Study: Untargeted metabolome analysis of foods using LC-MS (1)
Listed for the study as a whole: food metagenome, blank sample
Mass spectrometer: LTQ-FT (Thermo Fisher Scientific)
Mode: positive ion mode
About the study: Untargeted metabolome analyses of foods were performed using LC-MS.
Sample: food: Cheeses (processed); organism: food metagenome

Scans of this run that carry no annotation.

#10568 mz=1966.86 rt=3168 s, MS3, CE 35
big peaks: 1937.760, 1896.898, 1963.473, 1946.656, 1906.263, 1843.078, 1926.929. mid-size peaks: 1890.838, 1869.650, 1934.765.

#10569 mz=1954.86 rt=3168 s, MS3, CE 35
big peaks: 1858.961, 1930.230. mid-size peaks: 1949.141, 1854.237, 1935.417, 1928.452, 1933.442, 1888.976, 1951.924, 1934.251.

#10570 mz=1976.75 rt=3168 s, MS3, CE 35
big peaks: 1956.447, 1938.747, 1970.165, 1957.621. mid-size peaks: 1853.295, 1917.445, 1906.103, 1965.616, 1914.860. small peaks: 1971.701.

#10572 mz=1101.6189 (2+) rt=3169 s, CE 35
big peaks: 1922.993, 1935.432, 1971.650, 1985.959, 1965.468. mid-size peaks: 1907.573, 1999.934, 1821.427, 1942.562, 1941.027.

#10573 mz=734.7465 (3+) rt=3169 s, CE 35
big peaks: 1918.861, 1874.921, 684.982, 1971.857, 1818.172, 1931.997, 1988.055, 1986.056, 1145.666. mid-size peaks: 573.323.

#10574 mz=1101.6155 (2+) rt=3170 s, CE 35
big peaks: 1979.769, 1892.433, 1964.349. mid-size peaks: 1852.207, 1959.481, 1975.600, 1966.444, 1973.716, 1960.910, 1972.682.

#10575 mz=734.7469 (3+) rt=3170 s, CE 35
big peaks: 684.977, 1985.051, 1145.718, 1982.514, 573.234, 908.544, 1057.635, 1928.201, 1027.055, 1942.538.

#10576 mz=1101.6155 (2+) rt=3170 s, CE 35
big peaks: 1945.116, 1995.516, 1873.146, 1907.826. mid-size peaks: 1057.516, 1145.685, 1146.608, 1058.722, 1970.897, 1975.524.

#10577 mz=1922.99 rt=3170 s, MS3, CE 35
big peaks: 1919.128. mid-size peaks: 1912.769, 1821.112. small peaks: 1894.279, 1917.726, 1887.387, 1845.973.

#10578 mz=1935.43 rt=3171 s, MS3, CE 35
big peaks: 1928.771. mid-size peaks: 1886.919, 1814.631, 1927.198, 1897.297, 1813.580, 1895.984. small peaks: 1877.320, 1833.442, 1914.933.

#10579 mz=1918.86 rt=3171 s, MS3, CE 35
big peaks: 1886.878, 1892.807, 1913.107, 1883.967, 1906.867, 1881.255. mid-size peaks: 1801.836, 1875.340, 1787.455, 1747.841.

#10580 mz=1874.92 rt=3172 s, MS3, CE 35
big peaks: 1864.307, 1854.112, 1858.162. mid-size peaks: 1853.386, 1866.590, 1825.277, 1786.517, 1765.301, 658.514, 1816.392.
